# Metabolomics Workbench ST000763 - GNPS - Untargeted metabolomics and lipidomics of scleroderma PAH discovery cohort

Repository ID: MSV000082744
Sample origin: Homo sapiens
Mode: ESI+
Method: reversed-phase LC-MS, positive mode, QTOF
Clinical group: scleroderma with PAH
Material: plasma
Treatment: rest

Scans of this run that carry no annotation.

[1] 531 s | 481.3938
481.3986 999; 88.1132 850; 89.1173 597; 413.2708 249; 464.3694 211; 74.1002 84; 90.1234 70; 394.2075 49
386.0063 48

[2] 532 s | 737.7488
737.7475 999; 88.1136 639; 632.6338 626; 650.6447 258; 264.2687 109; 614.6203 59

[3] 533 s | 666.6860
666.6813 999; 369.3523 147; 59.0622 95; 648.6351 94; 649.6615 67; 648.6641 52; 631.5375 48; 316.3204 34
631.6445 32; 617.5933 26; 656.6339 24; 265.2718 21; 264.2636 21; 88.1142 20; 498.2968 19; 656.6176 16
649.6057 16; 179.1806 11; 649.5464 11; 648.5576 11; 608.6224 10; 220.1783 9

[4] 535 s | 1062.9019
672.6248 999; 1045.8329 452; 310.3109 122; 413.2660 93; 638.5601 78; 311.3109 62; 308.2922 58

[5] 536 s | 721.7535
721.7515 999; 88.1137 268; 634.6486 164; 580.5350 34; 658.6506 27; 397.2760 25; 616.6417 21; 370.3572 18
451.2180 16; 676.6624 15; 369.3512 14; 686.6194 12; 59.0631 11

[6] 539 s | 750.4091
709.3774 999; 750.4036 188; 88.1131 45

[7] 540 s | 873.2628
873.2659 999; 786.5991 253; 184.0727 59; 59.0631 53; 576.5029 29; 786.5599 25; 855.7110 17; 813.5862 17
600.4946 15; 573.4756 14; 813.4352 14; 785.5608 14; 813.1536 13

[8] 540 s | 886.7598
589.4806 999; 599.5018 392; 869.7232 155; 591.4947 88; 573.4838 78; 851.7105 76; 587.4644 74; 615.4965 68

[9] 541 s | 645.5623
369.3520 999; 645.5632 856; 367.3345 124; 627.6249 63; 277.2129 60; 161.1319 56; 627.5980 55; 460.2976 52
281.1855 50; 463.4035 46; 287.2774 40

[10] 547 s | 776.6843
776.6882 999; 88.1134 198; 716.4620 43

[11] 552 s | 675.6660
640.6268 999; 360.3514 375; 642.6665 291; 642.4713 184; 642.8824 147; 675.6641 89; 642.0889 85; 641.6881 81
658.6376 75; 642.2974 72; 638.5883 41

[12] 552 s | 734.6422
734.6363 999; 551.5012 243; 184.0729 231; 369.3539 161; 699.6976 70; 609.2598 67; 461.3741 61; 698.5855 57
88.1139 57; 641.6292 55; 437.3951 53; 717.7180 41; 365.2114 37; 639.3145 33; 395.3688 32; 716.6226 31
495.4346 28; 413.3926 26; 367.3309 25; 696.5759 25; 699.6221 24; 327.0734 23

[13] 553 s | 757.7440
757.7426 999; 100.1132 433; 697.5892 97; 337.2415 32; 83.0871 26; 338.2456 22

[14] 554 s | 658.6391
640.6297 999; 658.6453 289; 360.3523 134

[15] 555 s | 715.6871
715.6874 999; 59.0619 443; 697.6505 261; 445.2064 234; 369.3510 213; 523.4478 169; 325.3226 133; 165.0964 95
370.3487 71

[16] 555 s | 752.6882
752.6887 999; 88.1135 185; 661.6509 14; 734.6700 12; 665.5799 11; 735.6287 11; 369.3610 10; 679.6921 9
717.5824 9; 88.0781 9; 734.7560 8; 361.2718 8

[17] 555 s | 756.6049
756.6060 999; 696.5862 307; 337.2425 124; 184.0721 42; 100.1132 25; 397.2972 15; 687.5642 14

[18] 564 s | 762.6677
762.6639 999; 575.5046 193; 489.3955 115; 577.5198 103; 465.3943 89; 603.5369 51; 463.3786 49; 184.0734 39
549.4890 29; 521.4579 26; 491.4082 22; 680.6265 22; 495.4429 22; 744.7200 20; 100.1126 19; 517.4257 18
519.4409 16; 745.6389 15; 551.5024 15; 547.4722 14; 523.4709 12; 369.3548 9

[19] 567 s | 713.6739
440.3837 999; 439.3785 570; 496.4451 520; 552.5050 475; 468.4124 439; 524.4802 312; 495.4436 257; 467.4084 187
412.3457 182; 551.5021 176; 411.3450 173; 523.4686 106; 580.5302 51

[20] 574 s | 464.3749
74.0984 999; 464.3726 991; 381.2068 97; 88.1135 86; 343.0260 82

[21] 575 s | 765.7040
492.4110 999; 578.5177 999; 550.4906 841; 468.4127 567; 466.3973 566; 491.4102 543; 467.4106 393; 576.5084 381
494.4312 319; 577.5196 305; 522.4585 298; 520.4434 293; 548.4754 269; 465.3923 257; 549.4926 204; 493.4230 162
580.5374 158; 547.4705 133; 496.4439 130; 521.4592 130; 524.4677 117; 604.5374 114

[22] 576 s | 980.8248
963.7274 999; 655.4960 101; 291.2318 75; 898.6923 46

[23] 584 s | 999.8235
999.8151 999; 917.7213 307; 633.4533 64; 635.4736 57; 939.6678 35; 621.4842 28; 599.5082 27; 659.4628 25
100.1142 24; 597.4888 23; 661.4817 21; 996.5196 20; 102.1277 18; 914.6967 15; 671.4849 14; 429.3734 13
623.4958 13

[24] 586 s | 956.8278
874.6932 999; 88.1125 142; 898.6949 114; 871.6841 79; 939.7565 60

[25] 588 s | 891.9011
874.8328 999; 88.1136 782; 874.7028 449; 874.7534 390; 874.7836 363; 804.7868 360; 786.7682 316; 578.5155 281
575.4915 280; 315.1943 280; 618.5289 276; 116.1430 270; 856.8026 239; 602.5262 229; 571.4739 223

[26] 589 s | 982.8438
982.8372 999; 900.7078 803; 924.6975 94; 965.7321 74; 897.6781 65; 88.1129 52

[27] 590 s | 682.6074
682.6135 999; 369.3526 699; 367.3324 366; 385.3466 250; 665.4595 84; 665.5869 57; 297.2440 36; 241.1998 30
161.1318 28; 147.1170 28

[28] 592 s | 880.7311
880.7295 999; 863.6945 161; 197.0802 144; 561.4889 39; 535.4760 36; 623.5063 34; 862.8040 32; 559.4680 27
625.5135 17; 237.1136 16; 599.5020 13; 149.1314 13; 573.4860 12; 547.4707 12; 339.2940 12; 575.4990 11
845.6829 11; 583.4707 11; 798.6711 10; 609.4833 9; 163.1492 9; 177.1644 9

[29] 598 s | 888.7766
888.7694 999; 577.5187 697; 871.7351 165; 579.5330 90; 88.1132 39; 615.4985 38; 575.5015 32

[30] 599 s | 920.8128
599.5021 999; 601.5172 996; 903.7420 838; 623.5020 720; 621.4869 492; 625.5188 387; 573.4867 225; 337.2741 190
647.5032 161; 339.2901 138; 287.2375 103; 597.4878 100; 285.2219 93; 885.7303 83; 269.2266 75; 267.2116 69
203.1798 68; 649.5160 65; 201.1642 63; 917.8318 60; 313.2592 47; 263.2376 40

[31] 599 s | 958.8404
876.7131 999; 875.7094 70; 637.5195 57

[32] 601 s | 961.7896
961.7920 999; 876.7078 268; 901.7194 99; 903.7234 59; 59.0630 39; 926.7816 19; 944.7985 12

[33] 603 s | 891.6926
891.6863 999; 88.1131 761; 604.5357 226; 576.5067 179; 578.5212 165; 603.5326 102; 575.5053 87; 89.1163 85
577.5209 78; 874.7573 44

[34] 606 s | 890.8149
890.8058 999; 88.1137 295; 577.5187 268; 873.7485 70; 575.5012 54; 603.5342 38; 579.5317 37; 617.5165 16
605.5502 13

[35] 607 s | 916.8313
916.8255 999; 88.1133 584; 603.5338 146; 601.5186 72; 899.7604 28

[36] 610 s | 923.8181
602.5209 999; 906.7608 743; 601.5175 607; 624.5055 523; 604.5366 477; 626.5210 429; 603.5334 277; 576.5064 253
623.5018 249; 625.5184 209; 650.5212 189; 575.5007 133; 339.2895 110; 287.2373 87; 649.5186 83; 600.5052 82
337.2733 69; 340.2940 64; 888.7507 63; 203.1790 57; 269.2264 57; 628.5374 51

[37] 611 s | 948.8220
931.7722 999; 601.5172 784; 651.5331 712; 649.5172 590; 627.5333 504; 675.5337 423; 575.5011 407; 625.5176 340
653.5460 168; 599.5019 144; 313.2558 130; 339.2823 106; 623.5012 97; 629.5474 91; 337.2739 72; 913.7643 69
945.7675 44

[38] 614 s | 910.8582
589.5173 999; 892.8442 556; 893.7543 404; 623.5017 221; 611.4990 209; 613.5161 202; 625.5161 149; 591.5303 141
563.4995 128; 612.6044 95; 637.5165 91; 287.2362 86; 601.5163 75; 577.5169 69; 262.2526 52; 587.5007 51
651.5300 49; 269.2260 47; 327.2881 45; 339.2886 41

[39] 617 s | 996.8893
996.8822 999; 88.1133 104; 116.1439 42; 89.1165 19; 930.7595 9; 853.7236 8; 854.7243 8; 993.7256 6
979.6854 5

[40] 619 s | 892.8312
892.8239 999; 88.1132 208; 579.5344 31; 577.5159 27; 827.6581 16; 875.7430 16; 857.7028 14; 575.4986 11
605.5437 10

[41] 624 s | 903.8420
603.5252 999; 604.5308 993; 605.5405 664; 602.5208 628; 606.5442 538; 886.7847 468; 601.5139 244; 629.5406 81
630.5450 76; 600.5061 68; 868.7697 63; 578.5176 48; 577.5079 44

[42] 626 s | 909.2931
909.2934 999; 905.7532 320; 608.8585 168; 605.8424 132; 607.8538 114; 606.8464 107; 604.8491 99; 611.8953 66
609.8617 65; 610.8680 58; 603.5306 47; 604.8163 46; 625.5146 37; 599.5026 36; 623.5273 32; 649.5209 28
356.0731 24; 627.5221 23; 601.5033 22; 610.8918 18; 905.8043 16; 623.4915 16

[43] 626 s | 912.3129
912.3134 999; 591.5333 509; 894.8643 263; 608.8621 240; 609.8677 199; 607.8522 159; 610.8719 138; 625.5175 133
895.7756 121; 611.8774 108; 613.5159 103; 589.5222 55; 614.6270 50; 612.8875 47; 287.2380 42; 327.2886 36
264.2681 35; 269.2262 29; 613.8916 28; 599.5070 26; 639.5351 26; 203.1799 21

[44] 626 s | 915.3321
915.3330 999; 611.8781 314; 610.8713 279; 612.8843 181; 613.8902 69; 609.8671 29; 896.8767 23

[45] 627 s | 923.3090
923.3076 999; 634.8654 13; 613.8824 9; 626.5166 8; 906.7568 8; 577.5253 7; 624.5051 7; 625.5239 7
623.5141 7; 920.3643 6; 575.5011 6; 601.5219 6; 578.5338 6; 577.5082 5

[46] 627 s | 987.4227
987.4240 999; 905.7593 611; 88.1139 84; 102.1282 56; 929.7538 27

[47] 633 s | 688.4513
369.3487 999; 233.2215 52; 147.1155 50; 133.0854 48; 415.2426 46; 177.1132 40

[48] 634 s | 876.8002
577.5136 999; 603.5292 938; 876.7951 649; 575.4985 401; 579.5267 354; 605.5262 312; 859.7708 210; 265.2513 85
579.0889 73; 873.9995 65; 604.5602 62; 578.9044 51; 578.5239 51; 339.2888 44

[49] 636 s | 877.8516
578.5204 999; 604.5366 929; 577.5173 663; 603.5331 520; 576.5057 456; 580.5366 450; 575.5031 251; 579.5332 243
860.7762 78; 606.5516 67

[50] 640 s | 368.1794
88.1121 999; 201.1542 876; 102.1324 842; 130.1616 573; 281.1634 518; 281.1797 389; 239.1616 358; 223.1622 346
160.1164 98; 101.0587 78

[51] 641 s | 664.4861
369.3498 999; 629.5404 89; 367.3401 48

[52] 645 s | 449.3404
449.3414 999; 59.0644 765; 88.1147 236; 366.2059 126; 350.3348 123; 102.1301 75; 89.1157 31

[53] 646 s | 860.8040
860.8002 999; 587.5412 429; 563.5359 333; 561.5203 240; 843.7833 200; 565.5479 177; 589.5543 76; 575.4957 75
601.5173 74; 537.5264 55; 559.5106 44; 573.4987 39; 573.4775 26; 603.5380 24; 759.5845 22; 577.5272 21

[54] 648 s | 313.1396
149.0239 999; 91.0556 699; 205.0853 258; 212.1432 68; 88.1128 60; 102.1242 51; 296.1902 48

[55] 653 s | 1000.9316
1000.9219 999; 88.1138 87; 965.8854 26; 100.1122 22; 940.8306 22; 689.6579 15; 350.3305 15; 350.3515 15
940.6594 14; 601.5160 12; 102.1259 9; 983.9136 7; 983.9503 6

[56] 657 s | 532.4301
515.4116 999; 329.2136 317; 143.0161 258; 515.3536 60

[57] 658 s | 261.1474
98.9764 999; 160.0343 530; 88.1151 354; 242.9799 349; 140.0028 340; 102.1268 296; 141.0034 265; 158.9992 264
159.0421 211; 201.0520 159; 201.0235 158; 159.9199 141; 201.0683 139; 142.0325 133; 200.0661 119; 163.1514 107
141.0359 100; 226.1787 84; 140.9647 66; 99.9847 56; 220.0514 41

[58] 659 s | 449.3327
449.3391 999; 59.0635 426; 102.1277 109; 88.1150 37; 389.2548 35

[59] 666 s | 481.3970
481.3994 999; 88.1128 682; 89.1162 282; 413.2688 135; 102.1309 101

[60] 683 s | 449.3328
59.0628 999; 102.1282 66; 350.3400 57; 88.1134 46

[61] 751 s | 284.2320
88.1131 999; 284.2319 576; 199.1795 118; 197.1323 87; 267.1457 81; 201.1591 64; 225.1225 49; 242.1486 46
239.1475 42

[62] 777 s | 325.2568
88.1132 999; 325.2601 661; 238.1552 184; 242.1861 133; 223.1083 112; 264.9905 68; 84.0824 55; 196.1446 52
208.1695 49; 308.2574 43

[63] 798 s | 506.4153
116.1437 999; 506.4196 346; 88.1134 181
